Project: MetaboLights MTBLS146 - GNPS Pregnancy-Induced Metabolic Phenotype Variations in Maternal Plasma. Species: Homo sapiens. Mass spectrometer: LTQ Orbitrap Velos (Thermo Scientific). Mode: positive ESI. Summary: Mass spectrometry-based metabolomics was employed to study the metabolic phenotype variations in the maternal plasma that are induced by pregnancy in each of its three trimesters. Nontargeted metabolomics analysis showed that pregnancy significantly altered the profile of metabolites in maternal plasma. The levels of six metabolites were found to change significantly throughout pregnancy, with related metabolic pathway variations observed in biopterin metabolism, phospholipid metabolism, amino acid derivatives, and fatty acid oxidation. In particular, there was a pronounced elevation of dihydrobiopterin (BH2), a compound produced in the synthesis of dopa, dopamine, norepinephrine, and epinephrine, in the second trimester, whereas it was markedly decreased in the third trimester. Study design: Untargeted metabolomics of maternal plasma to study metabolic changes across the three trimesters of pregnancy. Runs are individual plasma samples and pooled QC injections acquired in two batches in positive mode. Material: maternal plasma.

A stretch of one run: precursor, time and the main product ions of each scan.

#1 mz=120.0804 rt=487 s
• m/z: 79.018 h: 4
• m/z: 89.013 h: 2
• m/z: 89.967 h: 3
• m/z: 93.073 h: 100
• m/z: 103.084 h: 64
• m/z: 104.063 h: 4
• m/z: 104.992 h: 2
• m/z: 107.008 h: 2

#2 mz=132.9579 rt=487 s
• m/z: 87.100 h: 19
• m/z: 88.083 h: 8
• m/z: 89.008 h: 100
• m/z: 90.123 h: 6
• m/z: 97.125 h: 4
• m/z: 101.052 h: 41
• m/z: 103.106 h: 1
• m/z: 105.103 h: 15
• m/z: 115.079 h: 7

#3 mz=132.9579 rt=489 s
• m/z: 87.084 h: 23
• m/z: 88.977 h: 100
• m/z: 101.041 h: 44
• m/z: 105.072 h: 13
• m/z: 115.126 h: 7
• m/z: 119.105 h: 1

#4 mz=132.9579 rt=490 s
• m/z: 86.107 h: 17
• m/z: 88.040 h: 10
• m/z: 88.979 h: 100
• m/z: 90.024 h: 5
• m/z: 91.129 h: 3
• m/z: 101.035 h: 43
• m/z: 103.114 h: 1
• m/z: 105.123 h: 14
• m/z: 115.060 h: 8
• m/z: 119.086 h: 1

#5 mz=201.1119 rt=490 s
• m/z: 111.096 h: 28
• m/z: 129.065 h: 100
• m/z: 147.130 h: 7
• m/z: 155.038 h: 8
• m/z: 157.007 h: 2
• m/z: 165.103 h: 2
• m/z: 169.042 h: 5
• m/z: 171.017 h: 5
• m/z: 173.086 h: 3
• m/z: 183.085 h: 100

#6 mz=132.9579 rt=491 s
• m/z: 86.105 h: 16
• m/z: 87.060 h: 17
• m/z: 88.038 h: 8
• m/z: 88.970 h: 100
• m/z: 90.021 h: 6
• m/z: 91.095 h: 3
• m/z: 97.074 h: 4
• m/z: 101.042 h: 38
• m/z: 105.085 h: 14
• m/z: 115.069 h: 7

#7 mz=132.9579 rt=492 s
• m/z: 86.106 h: 17
• m/z: 87.040 h: 19
• m/z: 88.031 h: 7
• m/z: 88.950 h: 100
• m/z: 89.983 h: 5
• m/z: 91.076 h: 4
• m/z: 97.038 h: 3
• m/z: 100.983 h: 44
• m/z: 105.078 h: 14
• m/z: 115.048 h: 6

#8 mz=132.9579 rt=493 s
• m/z: 87.057 h: 17
• m/z: 88.022 h: 9
• m/z: 89.025 h: 100
• m/z: 90.088 h: 5
• m/z: 91.106 h: 3
• m/z: 97.113 h: 6
• m/z: 101.059 h: 39
• m/z: 105.088 h: 11
• m/z: 115.060 h: 8
• m/z: 119.072 h: 2

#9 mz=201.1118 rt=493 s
• m/z: 101.093 h: 4
• m/z: 111.106 h: 27
• m/z: 129.048 h: 93
• m/z: 147.106 h: 7
• m/z: 155.064 h: 9
• m/z: 156.998 h: 2
• m/z: 169.016 h: 4
• m/z: 171.076 h: 4
• m/z: 173.073 h: 3
• m/z: 183.090 h: 100

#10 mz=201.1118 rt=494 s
• m/z: 101.079 h: 3
• m/z: 111.083 h: 26
• m/z: 129.059 h: 95
• m/z: 147.045 h: 7
• m/z: 155.036 h: 9
• m/z: 165.179 h: 3
• m/z: 169.008 h: 5
• m/z: 171.089 h: 4
• m/z: 173.105 h: 3
• m/z: 183.067 h: 100

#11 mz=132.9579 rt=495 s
• m/z: 87.068 h: 21
• m/z: 88.076 h: 7
• m/z: 88.998 h: 100
• m/z: 90.009 h: 8
• m/z: 91.128 h: 4
• m/z: 97.126 h: 4
• m/z: 101.013 h: 44
• m/z: 105.062 h: 14
• m/z: 115.045 h: 5
• m/z: 119.103 h: 2

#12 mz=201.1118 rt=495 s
• m/z: 111.134 h: 27
• m/z: 129.103 h: 91
• m/z: 147.108 h: 7
• m/z: 155.079 h: 9
• m/z: 157.054 h: 2
• m/z: 165.134 h: 3
• m/z: 169.081 h: 6
• m/z: 171.039 h: 4
• m/z: 173.164 h: 2
• m/z: 183.138 h: 100

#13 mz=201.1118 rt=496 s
• m/z: 101.140 h: 4
• m/z: 111.089 h: 27
• m/z: 129.073 h: 93
• m/z: 147.096 h: 7
• m/z: 155.039 h: 8
• m/z: 165.154 h: 3
• m/z: 169.147 h: 5
• m/z: 171.018 h: 4
• m/z: 173.047 h: 3
• m/z: 183.115 h: 100

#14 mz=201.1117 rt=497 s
• m/z: 101.137 h: 4
• m/z: 111.087 h: 30
• m/z: 129.081 h: 95
• m/z: 147.193 h: 7
• m/z: 155.024 h: 12
• m/z: 169.068 h: 7
• m/z: 171.041 h: 5
• m/z: 173.203 h: 4
• m/z: 183.074 h: 100
• m/z: 183.836 h: 4

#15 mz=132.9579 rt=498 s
• m/z: 87.073 h: 19
• m/z: 88.063 h: 9
• m/z: 88.995 h: 100
• m/z: 90.016 h: 5
• m/z: 91.065 h: 3
• m/z: 97.106 h: 3
• m/z: 101.016 h: 42
• m/z: 105.102 h: 12
• m/z: 115.072 h: 6
• m/z: 119.041 h: 2

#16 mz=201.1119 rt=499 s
• m/z: 101.088 h: 4
• m/z: 111.084 h: 28
• m/z: 129.068 h: 94
• m/z: 147.068 h: 7
• m/z: 155.095 h: 11
• m/z: 165.153 h: 4
• m/z: 169.003 h: 5
• m/z: 170.940 h: 5
• m/z: 173.070 h: 3
• m/z: 183.084 h: 100

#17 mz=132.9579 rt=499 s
• m/z: 86.115 h: 16
• m/z: 87.066 h: 20
• m/z: 88.041 h: 7
• m/z: 89.009 h: 100
• m/z: 97.089 h: 4
• m/z: 101.051 h: 40
• m/z: 105.063 h: 14
• m/z: 114.116 h: 1
• m/z: 115.106 h: 5
• m/z: 118.948 h: 2

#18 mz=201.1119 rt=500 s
• m/z: 101.055 h: 4
• m/z: 111.083 h: 27
• m/z: 129.061 h: 95
• m/z: 147.050 h: 7
• m/z: 155.025 h: 11
• m/z: 169.051 h: 7
• m/z: 171.034 h: 6
• m/z: 172.022 h: 2
• m/z: 173.144 h: 3
• m/z: 183.117 h: 100

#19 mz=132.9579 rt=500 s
• m/z: 73.058 h: 2
• m/z: 87.054 h: 20
• m/z: 88.041 h: 9
• m/z: 88.983 h: 100
• m/z: 90.092 h: 5
• m/z: 91.119 h: 4
• m/z: 97.060 h: 3
• m/z: 101.005 h: 45
• m/z: 105.078 h: 13
• m/z: 115.087 h: 7

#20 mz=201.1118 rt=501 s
• m/z: 101.094 h: 4
• m/z: 111.113 h: 31
• m/z: 129.065 h: 96
• m/z: 147.080 h: 7
• m/z: 155.069 h: 13
• m/z: 165.130 h: 3
• m/z: 169.075 h: 6
• m/z: 171.024 h: 6
• m/z: 173.078 h: 3
• m/z: 183.123 h: 100

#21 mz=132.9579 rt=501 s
• m/z: 88.055 h: 7
• m/z: 88.993 h: 100
• m/z: 91.066 h: 2
• m/z: 97.074 h: 2
• m/z: 101.037 h: 45
• m/z: 105.092 h: 11
• m/z: 114.107 h: 1
• m/z: 115.130 h: 7
• m/z: 116.092 h: 1
• m/z: 119.046 h: 1

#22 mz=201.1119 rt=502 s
• m/z: 101.113 h: 4
• m/z: 111.089 h: 27
• m/z: 129.076 h: 90
• m/z: 147.041 h: 7
• m/z: 155.022 h: 12
• m/z: 157.031 h: 3
• m/z: 169.021 h: 5
• m/z: 171.152 h: 5
• m/z: 173.084 h: 4
• m/z: 183.073 h: 100

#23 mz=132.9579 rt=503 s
• m/z: 73.026 h: 1
• m/z: 87.086 h: 15
• m/z: 88.062 h: 9
• m/z: 88.987 h: 100
• m/z: 90.113 h: 5
• m/z: 101.033 h: 45
• m/z: 105.085 h: 12
• m/z: 106.108 h: 2
• m/z: 115.109 h: 6
• m/z: 119.057 h: 2

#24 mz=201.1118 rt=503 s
• m/z: 101.122 h: 5
• m/z: 111.094 h: 27
• m/z: 129.095 h: 92
• m/z: 147.131 h: 7
• m/z: 155.088 h: 13
• m/z: 157.113 h: 3
• m/z: 169.068 h: 6
• m/z: 171.024 h: 6
• m/z: 173.123 h: 3
• m/z: 183.144 h: 100

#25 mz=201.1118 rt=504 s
• m/z: 101.133 h: 4
• m/z: 111.103 h: 28
• m/z: 129.074 h: 89
• m/z: 147.067 h: 6
• m/z: 155.021 h: 12
• m/z: 157.036 h: 3
• m/z: 169.148 h: 6
• m/z: 171.023 h: 5
• m/z: 173.065 h: 3
• m/z: 183.086 h: 100

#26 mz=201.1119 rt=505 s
• m/z: 111.098 h: 27
• m/z: 129.030 h: 90
• m/z: 147.067 h: 7
• m/z: 153.189 h: 2
• m/z: 155.044 h: 13
• m/z: 157.107 h: 3
• m/z: 169.045 h: 6
• m/z: 170.993 h: 6
• m/z: 173.084 h: 3
• m/z: 183.079 h: 100

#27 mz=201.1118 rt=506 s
• m/z: 101.071 h: 4
• m/z: 111.080 h: 30
• m/z: 129.043 h: 94
• m/z: 147.072 h: 6
• m/z: 155.022 h: 13
• m/z: 157.006 h: 3
• m/z: 169.057 h: 5
• m/z: 171.015 h: 6
• m/z: 173.080 h: 4
• m/z: 183.056 h: 100

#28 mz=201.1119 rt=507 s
• m/z: 111.111 h: 29
• m/z: 129.051 h: 88
• m/z: 147.063 h: 5
• m/z: 153.131 h: 3
• m/z: 155.054 h: 12
• m/z: 157.060 h: 4
• m/z: 169.033 h: 5
• m/z: 171.004 h: 6
• m/z: 173.117 h: 4
• m/z: 183.100 h: 100

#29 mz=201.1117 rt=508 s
• m/z: 101.130 h: 4
• m/z: 111.105 h: 26
• m/z: 129.064 h: 96
• m/z: 147.085 h: 7
• m/z: 155.070 h: 13
• m/z: 169.036 h: 5
• m/z: 171.003 h: 5
• m/z: 173.101 h: 5
• m/z: 183.120 h: 100
• m/z: 183.800 h: 4

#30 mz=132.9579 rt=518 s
• m/z: 88.046 h: 6
• m/z: 88.974 h: 100
• m/z: 97.084 h: 2
• m/z: 101.013 h: 49
• m/z: 105.095 h: 15
• m/z: 115.059 h: 5
• m/z: 116.158 h: 1
• m/z: 119.149 h: 1

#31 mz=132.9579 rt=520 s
• m/z: 86.096 h: 18
• m/z: 87.068 h: 19
• m/z: 88.037 h: 7
• m/z: 88.941 h: 100
• m/z: 90.092 h: 6
• m/z: 91.086 h: 3
• m/z: 97.075 h: 3
• m/z: 101.034 h: 50
• m/z: 105.050 h: 14
• m/z: 115.138 h: 6

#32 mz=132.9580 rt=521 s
• m/z: 87.096 h: 19
• m/z: 88.080 h: 6
• m/z: 88.968 h: 100
• m/z: 90.116 h: 6
• m/z: 91.102 h: 4
• m/z: 97.105 h: 3
• m/z: 101.037 h: 50
• m/z: 105.053 h: 17
• m/z: 115.092 h: 5
• m/z: 119.126 h: 1

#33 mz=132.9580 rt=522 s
• m/z: 73.102 h: 2
• m/z: 86.111 h: 17
• m/z: 88.063 h: 7
• m/z: 88.974 h: 100
• m/z: 89.999 h: 5
• m/z: 97.082 h: 2
• m/z: 101.012 h: 56
• m/z: 105.079 h: 13
• m/z: 115.012 h: 6
• m/z: 116.156 h: 2

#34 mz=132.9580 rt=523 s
• m/z: 87.068 h: 19
• m/z: 88.080 h: 5
• m/z: 88.997 h: 100
• m/z: 90.114 h: 5
• m/z: 97.063 h: 4
• m/z: 101.018 h: 54
• m/z: 105.143 h: 14
• m/z: 115.080 h: 6
• m/z: 116.087 h: 2
• m/z: 119.026 h: 3

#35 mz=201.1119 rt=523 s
• m/z: 101.112 h: 4
• m/z: 111.093 h: 26
• m/z: 129.042 h: 89
• m/z: 147.087 h: 8
• m/z: 155.035 h: 7
• m/z: 169.029 h: 6
• m/z: 173.032 h: 4
• m/z: 183.085 h: 100
• m/z: 184.067 h: 5
• m/z: 186.114 h: 4

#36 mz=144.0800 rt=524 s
• m/z: 84.066 h: 46
• m/z: 88.099 h: 9
• m/z: 98.103 h: 69
• m/z: 101.047 h: 18
• m/z: 112.099 h: 100
• m/z: 115.136 h: 11
• m/z: 116.081 h: 25
• m/z: 117.096 h: 43
• m/z: 127.034 h: 19
• m/z: 129.151 h: 9

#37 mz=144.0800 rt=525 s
• m/z: 84.064 h: 77
• m/z: 99.105 h: 11
• m/z: 100.109 h: 7
• m/z: 100.979 h: 12
• m/z: 107.056 h: 6
• m/z: 112.054 h: 100
• m/z: 115.056 h: 7
• m/z: 117.114 h: 80
• m/z: 118.106 h: 9
• m/z: 129.082 h: 7

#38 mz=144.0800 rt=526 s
• m/z: 101.000 h: 8
• m/z: 102.126 h: 4
• m/z: 114.939 h: 7
• m/z: 116.110 h: 38
• m/z: 117.122 h: 81
• m/z: 118.072 h: 7
• m/z: 126.170 h: 40
• m/z: 127.118 h: 100
• m/z: 128.111 h: 4
• m/z: 129.118 h: 2

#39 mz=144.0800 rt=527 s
• m/z: 85.071 h: 14
• m/z: 99.136 h: 31
• m/z: 101.046 h: 8
• m/z: 112.099 h: 50
• m/z: 114.983 h: 3
• m/z: 116.159 h: 8
• m/z: 117.069 h: 100
• m/z: 126.974 h: 36
• m/z: 128.990 h: 11
• m/z: 130.064 h: 11

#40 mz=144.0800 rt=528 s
• m/z: 82.093 h: 10
• m/z: 84.111 h: 50
• m/z: 85.084 h: 6
• m/z: 87.995 h: 13
• m/z: 99.130 h: 94
• m/z: 127.135 h: 100

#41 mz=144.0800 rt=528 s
• m/z: 98.104 h: 35
• m/z: 99.089 h: 12
• m/z: 101.057 h: 12
• m/z: 111.075 h: 5
• m/z: 112.132 h: 61
• m/z: 117.042 h: 100
• m/z: 127.128 h: 92

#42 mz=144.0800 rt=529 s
• m/z: 84.119 h: 10
• m/z: 84.990 h: 5
• m/z: 88.068 h: 9
• m/z: 98.993 h: 65
• m/z: 110.998 h: 8
• m/z: 112.091 h: 21
• m/z: 116.143 h: 39
• m/z: 117.017 h: 59
• m/z: 118.150 h: 8
• m/z: 127.019 h: 100

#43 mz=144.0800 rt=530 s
• m/z: 84.114 h: 37
• m/z: 85.084 h: 26
• m/z: 99.101 h: 18
• m/z: 101.022 h: 8
• m/z: 103.134 h: 14
• m/z: 112.110 h: 83
• m/z: 117.160 h: 70
• m/z: 126.067 h: 17
• m/z: 127.100 h: 100
• m/z: 129.124 h: 6

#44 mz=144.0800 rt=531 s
• m/z: 85.118 h: 10
• m/z: 101.060 h: 14
• m/z: 107.039 h: 4
• m/z: 112.132 h: 45
• m/z: 114.100 h: 3
• m/z: 115.149 h: 2
• m/z: 116.130 h: 6
• m/z: 126.164 h: 28
• m/z: 127.143 h: 100
• m/z: 129.081 h: 3

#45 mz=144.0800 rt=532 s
• m/z: 99.135 h: 23
• m/z: 100.992 h: 17
• m/z: 103.092 h: 5
• m/z: 112.074 h: 54
• m/z: 113.069 h: 4
• m/z: 115.024 h: 7
• m/z: 127.058 h: 100
• m/z: 130.091 h: 2
• m/z: 135.865 h: 3

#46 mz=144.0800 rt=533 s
• m/z: 85.081 h: 6
• m/z: 99.110 h: 43
• m/z: 100.136 h: 5
• m/z: 101.063 h: 9
• m/z: 111.065 h: 4
• m/z: 112.104 h: 39
• m/z: 115.911 h: 5
• m/z: 117.117 h: 17
• m/z: 117.973 h: 3
• m/z: 127.039 h: 100

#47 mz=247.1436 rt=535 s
• m/z: 85.053 h: 10
• m/z: 86.074 h: 1
• m/z: 187.125 h: 11
• m/z: 188.065 h: 100
• m/z: 201.123 h: 16
• m/z: 229.138 h: 5
• m/z: 230.126 h: 1

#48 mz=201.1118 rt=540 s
• m/z: 101.095 h: 4
• m/z: 111.106 h: 28
• m/z: 129.095 h: 92
• m/z: 147.147 h: 6
• m/z: 155.078 h: 5
• m/z: 157.040 h: 3
• m/z: 169.057 h: 7
• m/z: 173.124 h: 5
• m/z: 183.107 h: 100
• m/z: 186.129 h: 4

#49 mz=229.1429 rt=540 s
• m/z: 111.127 h: 7
• m/z: 129.103 h: 35
• m/z: 141.154 h: 4
• m/z: 147.082 h: 44
• m/z: 183.162 h: 5
• m/z: 187.200 h: 3
• m/z: 193.148 h: 11
• m/z: 197.077 h: 5
• m/z: 201.133 h: 3
• m/z: 211.180 h: 100

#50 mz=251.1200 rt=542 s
• m/z: 190.956 h: 7
• m/z: 193.223 h: 3
• m/z: 194.162 h: 2
• m/z: 204.976 h: 11
• m/z: 206.094 h: 3
• m/z: 207.054 h: 7
• m/z: 209.048 h: 4
• m/z: 219.006 h: 20
• m/z: 223.012 h: 100
• m/z: 233.143 h: 16

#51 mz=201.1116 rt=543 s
• m/z: 111.082 h: 24
• m/z: 129.055 h: 78
• m/z: 147.055 h: 7
• m/z: 155.059 h: 5
• m/z: 157.141 h: 3
• m/z: 169.071 h: 6
• m/z: 170.946 h: 3
• m/z: 173.200 h: 6
• m/z: 183.090 h: 100
• m/z: 184.080 h: 7

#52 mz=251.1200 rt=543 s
• m/z: 190.949 h: 5
• m/z: 193.222 h: 2
• m/z: 205.006 h: 10
• m/z: 206.123 h: 2
• m/z: 207.071 h: 6
• m/z: 209.085 h: 5
• m/z: 215.233 h: 2
• m/z: 219.003 h: 20
• m/z: 223.032 h: 100
• m/z: 233.182 h: 13

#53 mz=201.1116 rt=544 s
• m/z: 101.112 h: 4
• m/z: 111.078 h: 23
• m/z: 129.112 h: 86
• m/z: 147.071 h: 7
• m/z: 155.164 h: 7
• m/z: 169.062 h: 7
• m/z: 171.078 h: 4
• m/z: 173.157 h: 5
• m/z: 183.123 h: 100
• m/z: 184.090 h: 8

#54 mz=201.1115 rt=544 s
• m/z: 101.044 h: 4
• m/z: 111.122 h: 22
• m/z: 129.084 h: 89
• m/z: 147.070 h: 7
• m/z: 155.048 h: 5
• m/z: 169.030 h: 6
• m/z: 173.147 h: 6
• m/z: 183.100 h: 100
• m/z: 184.081 h: 5
• m/z: 186.106 h: 3

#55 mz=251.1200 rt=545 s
• m/z: 190.987 h: 5
• m/z: 194.229 h: 2
• m/z: 204.983 h: 9
• m/z: 206.166 h: 2
• m/z: 207.130 h: 5
• m/z: 209.044 h: 4
• m/z: 218.992 h: 22
• m/z: 222.999 h: 100
• m/z: 233.186 h: 14
• m/z: 237.026 h: 3

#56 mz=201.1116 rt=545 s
• m/z: 101.134 h: 4
• m/z: 111.059 h: 26
• m/z: 129.110 h: 87
• m/z: 147.069 h: 6
• m/z: 155.088 h: 6
• m/z: 169.121 h: 6
• m/z: 173.039 h: 6
• m/z: 183.100 h: 100
• m/z: 184.039 h: 4
• m/z: 186.101 h: 3

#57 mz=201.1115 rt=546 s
• m/z: 101.119 h: 3
• m/z: 111.091 h: 27
• m/z: 129.072 h: 83
• m/z: 147.100 h: 6
• m/z: 155.094 h: 6
• m/z: 157.008 h: 3
• m/z: 169.122 h: 7
• m/z: 173.073 h: 6
• m/z: 183.109 h: 100
• m/z: 184.092 h: 5

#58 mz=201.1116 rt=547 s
• m/z: 111.118 h: 26
• m/z: 129.083 h: 93
• m/z: 147.111 h: 6
• m/z: 155.082 h: 5
• m/z: 169.031 h: 6
• m/z: 171.130 h: 3
• m/z: 173.213 h: 5
• m/z: 183.137 h: 100
• m/z: 184.111 h: 3
• m/z: 186.189 h: 4

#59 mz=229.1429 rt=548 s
• m/z: 111.125 h: 7
• m/z: 129.102 h: 36
• m/z: 147.086 h: 46
• m/z: 183.206 h: 3
• m/z: 186.132 h: 2
• m/z: 187.101 h: 3
• m/z: 193.218 h: 13
• m/z: 197.165 h: 5
• m/z: 201.147 h: 3
• m/z: 211.138 h: 100

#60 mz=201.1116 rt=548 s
• m/z: 111.088 h: 28
• m/z: 129.046 h: 86
• m/z: 147.132 h: 7
• m/z: 155.074 h: 5
• m/z: 157.079 h: 3
• m/z: 169.002 h: 6
• m/z: 171.143 h: 3
• m/z: 173.159 h: 5
• m/z: 183.082 h: 100
• m/z: 186.145 h: 3

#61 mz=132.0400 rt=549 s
• m/z: 87.077 h: 9
• m/z: 88.056 h: 14
• m/z: 89.001 h: 100
• m/z: 90.128 h: 4
• m/z: 100.088 h: 15
• m/z: 101.132 h: 2
• m/z: 102.047 h: 2
• m/z: 104.134 h: 8
• m/z: 105.092 h: 6
• m/z: 114.122 h: 5

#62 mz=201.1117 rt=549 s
• m/z: 101.079 h: 4
• m/z: 111.045 h: 27
• m/z: 129.016 h: 95
• m/z: 147.128 h: 7
• m/z: 155.118 h: 4
• m/z: 169.085 h: 7
• m/z: 170.886 h: 3
• m/z: 173.132 h: 5
• m/z: 183.054 h: 100
• m/z: 186.107 h: 4

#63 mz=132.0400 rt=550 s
• m/z: 86.101 h: 100
• m/z: 86.997 h: 6
• m/z: 88.005 h: 15
• m/z: 88.987 h: 94
• m/z: 100.081 h: 10
• m/z: 101.027 h: 3
• m/z: 102.047 h: 2
• m/z: 104.103 h: 7
• m/z: 105.142 h: 7
• m/z: 114.006 h: 8

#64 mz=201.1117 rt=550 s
• m/z: 111.080 h: 26
• m/z: 129.078 h: 87
• m/z: 147.147 h: 8
• m/z: 155.035 h: 4
• m/z: 157.032 h: 3
• m/z: 165.120 h: 3
• m/z: 169.101 h: 6
• m/z: 170.952 h: 4
• m/z: 173.053 h: 4
• m/z: 183.088 h: 100

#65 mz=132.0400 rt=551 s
• m/z: 87.063 h: 6
• m/z: 88.022 h: 12
• m/z: 88.992 h: 100
• m/z: 93.110 h: 2
• m/z: 99.968 h: 6
• m/z: 102.126 h: 1
• m/z: 104.079 h: 6
• m/z: 105.062 h: 7
• m/z: 114.089 h: 4
• m/z: 115.019 h: 2

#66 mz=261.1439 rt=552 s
• m/z: 130.124 h: 5
• m/z: 148.123 h: 3
• m/z: 149.063 h: 2
• m/z: 198.115 h: 26
• m/z: 215.145 h: 5
• m/z: 217.148 h: 2
• m/z: 225.101 h: 2
• m/z: 229.065 h: 5
• m/z: 243.194 h: 34
• m/z: 244.154 h: 100

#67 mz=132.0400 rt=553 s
• m/z: 86.108 h: 89
• m/z: 87.071 h: 9
• m/z: 88.004 h: 10
• m/z: 88.998 h: 100
• m/z: 100.041 h: 10
• m/z: 101.076 h: 4
• m/z: 102.044 h: 1
• m/z: 104.127 h: 5
• m/z: 105.100 h: 6
• m/z: 114.124 h: 5

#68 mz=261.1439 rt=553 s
• m/z: 130.079 h: 5
• m/z: 148.055 h: 2
• m/z: 149.050 h: 3
• m/z: 198.109 h: 29
• m/z: 215.121 h: 5
• m/z: 217.133 h: 2
• m/z: 225.141 h: 2
• m/z: 229.180 h: 5
• m/z: 243.195 h: 38
• m/z: 244.148 h: 100

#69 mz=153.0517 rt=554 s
• m/z: 95.125 h: 5
• m/z: 97.128 h: 4
• m/z: 107.114 h: 16
• m/z: 109.067 h: 10
• m/z: 111.129 h: 21
• m/z: 121.054 h: 100
• m/z: 123.006 h: 3
• m/z: 125.059 h: 49
• m/z: 135.084 h: 95
• m/z: 139.159 h: 9

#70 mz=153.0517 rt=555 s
• m/z: 81.040 h: 5
• m/z: 93.092 h: 8
• m/z: 95.104 h: 5
• m/z: 111.119 h: 15
• m/z: 121.064 h: 100
• m/z: 123.097 h: 3
• m/z: 125.084 h: 43
• m/z: 135.066 h: 95
• m/z: 136.096 h: 4
• m/z: 139.002 h: 8

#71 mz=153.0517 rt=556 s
• m/z: 108.130 h: 2
• m/z: 110.082 h: 3
• m/z: 111.104 h: 15
• m/z: 117.045 h: 2
• m/z: 121.090 h: 100
• m/z: 125.116 h: 47
• m/z: 134.142 h: 1
• m/z: 135.058 h: 86
• m/z: 136.039 h: 7
• m/z: 139.114 h: 6

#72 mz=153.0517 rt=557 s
• m/z: 83.108 h: 5
• m/z: 95.134 h: 8
• m/z: 97.118 h: 5
• m/z: 111.148 h: 17
• m/z: 121.068 h: 100
• m/z: 123.111 h: 4
• m/z: 125.131 h: 43
• m/z: 135.067 h: 92
• m/z: 136.054 h: 7
• m/z: 138.977 h: 10

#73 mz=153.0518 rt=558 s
• m/z: 93.073 h: 9
• m/z: 107.118 h: 14
• m/z: 109.084 h: 6
• m/z: 111.115 h: 13
• m/z: 121.069 h: 100
• m/z: 123.141 h: 3
• m/z: 125.054 h: 43
• m/z: 135.075 h: 72
• m/z: 136.097 h: 3
• m/z: 139.127 h: 10

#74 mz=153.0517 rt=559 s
• m/z: 83.070 h: 5
• m/z: 93.021 h: 14
• m/z: 97.042 h: 6
• m/z: 107.100 h: 19
• m/z: 111.113 h: 12
• m/z: 121.060 h: 100
• m/z: 125.055 h: 38
• m/z: 135.059 h: 80
• m/z: 136.109 h: 5
• m/z: 139.140 h: 10

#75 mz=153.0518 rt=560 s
• m/z: 93.093 h: 11
• m/z: 97.114 h: 4
• m/z: 110.152 h: 2
• m/z: 111.088 h: 14
• m/z: 121.084 h: 100
• m/z: 122.088 h: 2
• m/z: 123.037 h: 3
• m/z: 125.109 h: 43
• m/z: 135.088 h: 72
• m/z: 139.060 h: 8

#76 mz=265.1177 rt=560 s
• m/z: 147.161 h: 100
• m/z: 205.158 h: 5
• m/z: 207.224 h: 5
• m/z: 219.165 h: 94
• m/z: 220.168 h: 31
• m/z: 221.167 h: 4
• m/z: 223.145 h: 21
• m/z: 233.224 h: 6
• m/z: 237.086 h: 21
• m/z: 249.177 h: 4

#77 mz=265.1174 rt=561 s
• m/z: 136.150 h: 6
• m/z: 147.130 h: 12
• m/z: 219.164 h: 10
• m/z: 220.110 h: 2
• m/z: 223.095 h: 2
• m/z: 237.068 h: 2
• m/z: 247.281 h: 100

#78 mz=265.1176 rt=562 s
• m/z: 147.137 h: 12
• m/z: 219.174 h: 10
• m/z: 220.202 h: 3
• m/z: 223.140 h: 2
• m/z: 237.096 h: 2
• m/z: 247.208 h: 100

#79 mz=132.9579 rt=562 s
• m/z: 88.034 h: 6
• m/z: 88.991 h: 100
• m/z: 89.989 h: 4
• m/z: 97.104 h: 3
• m/z: 101.008 h: 58
• m/z: 105.085 h: 17
• m/z: 115.108 h: 3
• m/z: 116.087 h: 1
• m/z: 119.049 h: 2

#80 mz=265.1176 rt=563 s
• m/z: 136.125 h: 6
• m/z: 147.114 h: 12
• m/z: 219.172 h: 11
• m/z: 220.156 h: 3
• m/z: 223.106 h: 2
• m/z: 237.075 h: 2
• m/z: 247.268 h: 100

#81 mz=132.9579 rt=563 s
• m/z: 87.082 h: 10
• m/z: 88.084 h: 8
• m/z: 89.038 h: 100
• m/z: 90.113 h: 4
• m/z: 91.123 h: 2
• m/z: 101.098 h: 57
• m/z: 103.074 h: 1
• m/z: 105.124 h: 22
• m/z: 115.066 h: 5
• m/z: 119.062 h: 1

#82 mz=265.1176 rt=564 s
• m/z: 84.110 h: 3
• m/z: 136.091 h: 5
• m/z: 147.114 h: 11
• m/z: 219.108 h: 10
• m/z: 220.123 h: 2
• m/z: 223.062 h: 3
• m/z: 237.035 h: 3
• m/z: 247.276 h: 100

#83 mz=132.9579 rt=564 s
• m/z: 87.059 h: 13
• m/z: 88.076 h: 8
• m/z: 88.939 h: 100
• m/z: 90.065 h: 4
• m/z: 91.084 h: 2
• m/z: 101.017 h: 60
• m/z: 105.131 h: 21
• m/z: 115.095 h: 6
• m/z: 116.129 h: 2
• m/z: 119.144 h: 2

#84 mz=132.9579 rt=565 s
• m/z: 87.053 h: 12
• m/z: 88.029 h: 6
• m/z: 88.982 h: 100
• m/z: 90.021 h: 3
• m/z: 91.094 h: 3
• m/z: 97.077 h: 2
• m/z: 101.023 h: 58
• m/z: 105.081 h: 21
• m/z: 116.147 h: 2
• m/z: 119.052 h: 2

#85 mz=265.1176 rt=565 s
• m/z: 84.111 h: 3
• m/z: 129.163 h: 27
• m/z: 136.160 h: 5
• m/z: 147.116 h: 12
• m/z: 219.137 h: 11
• m/z: 220.159 h: 3
• m/z: 223.081 h: 5
• m/z: 233.102 h: 1
• m/z: 237.055 h: 5
• m/z: 247.210 h: 100

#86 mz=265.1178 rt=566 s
• m/z: 130.110 h: 48
• m/z: 136.136 h: 2
• m/z: 147.124 h: 4
• m/z: 207.191 h: 1
• m/z: 219.136 h: 4
• m/z: 223.091 h: 3
• m/z: 233.097 h: 1
• m/z: 237.062 h: 4
• m/z: 247.219 h: 35
• m/z: 248.264 h: 100

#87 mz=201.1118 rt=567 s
• m/z: 101.103 h: 4
• m/z: 111.079 h: 25
• m/z: 129.087 h: 88
• m/z: 147.081 h: 5
• m/z: 155.045 h: 4
• m/z: 157.109 h: 3
• m/z: 169.043 h: 10
• m/z: 171.053 h: 4
• m/z: 173.096 h: 5
• m/z: 183.049 h: 100

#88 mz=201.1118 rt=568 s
• m/z: 101.120 h: 4
• m/z: 111.094 h: 29
• m/z: 129.090 h: 94
• m/z: 147.103 h: 6
• m/z: 155.087 h: 5
• m/z: 157.091 h: 5
• m/z: 169.030 h: 10
• m/z: 171.138 h: 3
• m/z: 173.196 h: 3
• m/z: 183.109 h: 100

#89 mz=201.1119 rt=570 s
• m/z: 111.115 h: 26
• m/z: 129.092 h: 87
• m/z: 147.085 h: 6
• m/z: 155.103 h: 5
• m/z: 157.069 h: 3
• m/z: 165.171 h: 2
• m/z: 169.074 h: 10
• m/z: 171.032 h: 3
• m/z: 173.143 h: 4
• m/z: 183.129 h: 100

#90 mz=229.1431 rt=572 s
• m/z: 111.120 h: 7
• m/z: 129.101 h: 34
• m/z: 141.138 h: 3
• m/z: 147.125 h: 40
• m/z: 181.141 h: 23
• m/z: 187.226 h: 3
• m/z: 193.135 h: 11
• m/z: 197.155 h: 6
• m/z: 200.960 h: 3
• m/z: 211.169 h: 100

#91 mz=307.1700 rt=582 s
• m/z: 119.109 h: 7
• m/z: 163.082 h: 7
• m/z: 247.221 h: 8
• m/z: 248.119 h: 17
• m/z: 257.186 h: 11
• m/z: 261.014 h: 7
• m/z: 263.066 h: 17
• m/z: 275.129 h: 100
• m/z: 288.166 h: 8
• m/z: 289.214 h: 39

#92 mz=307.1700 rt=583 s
• m/z: 151.195 h: 6
• m/z: 199.041 h: 12
• m/z: 248.131 h: 11
• m/z: 257.282 h: 11
• m/z: 261.222 h: 9
• m/z: 262.299 h: 6
• m/z: 263.151 h: 34
• m/z: 275.162 h: 100
• m/z: 288.283 h: 8
• m/z: 289.225 h: 39

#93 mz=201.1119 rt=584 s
• m/z: 111.091 h: 25
• m/z: 129.056 h: 90
• m/z: 147.070 h: 6
• m/z: 155.095 h: 3
• m/z: 157.101 h: 3
• m/z: 168.999 h: 10
• m/z: 171.086 h: 2
• m/z: 173.192 h: 5
• m/z: 183.089 h: 100
• m/z: 184.076 h: 3

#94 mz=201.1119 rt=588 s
• m/z: 111.072 h: 26
• m/z: 129.052 h: 88
• m/z: 147.067 h: 7
• m/z: 155.133 h: 4
• m/z: 157.075 h: 4
• m/z: 165.075 h: 3
• m/z: 169.009 h: 10
• m/z: 171.008 h: 3
• m/z: 173.080 h: 6
• m/z: 183.065 h: 100

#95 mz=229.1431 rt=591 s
• m/z: 111.107 h: 6
• m/z: 129.101 h: 36
• m/z: 141.140 h: 4
• m/z: 147.110 h: 43
• m/z: 183.088 h: 3
• m/z: 185.188 h: 3
• m/z: 193.139 h: 12
• m/z: 197.177 h: 6
• m/z: 201.169 h: 3
• m/z: 211.142 h: 100

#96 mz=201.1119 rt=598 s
• m/z: 111.082 h: 33
• m/z: 129.093 h: 97
• m/z: 139.178 h: 5
• m/z: 147.094 h: 7
• m/z: 155.083 h: 8
• m/z: 157.076 h: 5
• m/z: 159.088 h: 7
• m/z: 169.079 h: 9
• m/z: 173.079 h: 10
• m/z: 183.067 h: 100

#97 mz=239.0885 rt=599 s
• m/z: 112.123 h: 6
• m/z: 131.102 h: 100
• m/z: 133.171 h: 6
• m/z: 182.142 h: 12
• m/z: 193.030 h: 8
• m/z: 195.078 h: 9
• m/z: 197.011 h: 6
• m/z: 207.033 h: 40
• m/z: 211.027 h: 11
• m/z: 221.119 h: 38

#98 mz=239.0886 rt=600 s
• m/z: 131.116 h: 100
• m/z: 133.074 h: 5
• m/z: 179.147 h: 7
• m/z: 182.149 h: 10
• m/z: 193.062 h: 8
• m/z: 195.024 h: 8
• m/z: 197.001 h: 6
• m/z: 207.035 h: 36
• m/z: 211.023 h: 10
• m/z: 221.117 h: 37

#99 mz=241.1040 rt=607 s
• m/z: 181.161 h: 13
• m/z: 195.099 h: 19
• m/z: 197.087 h: 22
• m/z: 205.206 h: 17
• m/z: 208.138 h: 10
• m/z: 209.116 h: 100
• m/z: 213.164 h: 35
• m/z: 222.197 h: 13
• m/z: 223.172 h: 86
• m/z: 226.191 h: 18

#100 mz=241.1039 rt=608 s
• m/z: 179.101 h: 19
• m/z: 180.092 h: 52
• m/z: 181.175 h: 50
• m/z: 194.072 h: 24
• m/z: 195.057 h: 32
• m/z: 197.029 h: 27
• m/z: 209.131 h: 70
• m/z: 213.098 h: 25
• m/z: 222.153 h: 45
• m/z: 223.163 h: 100
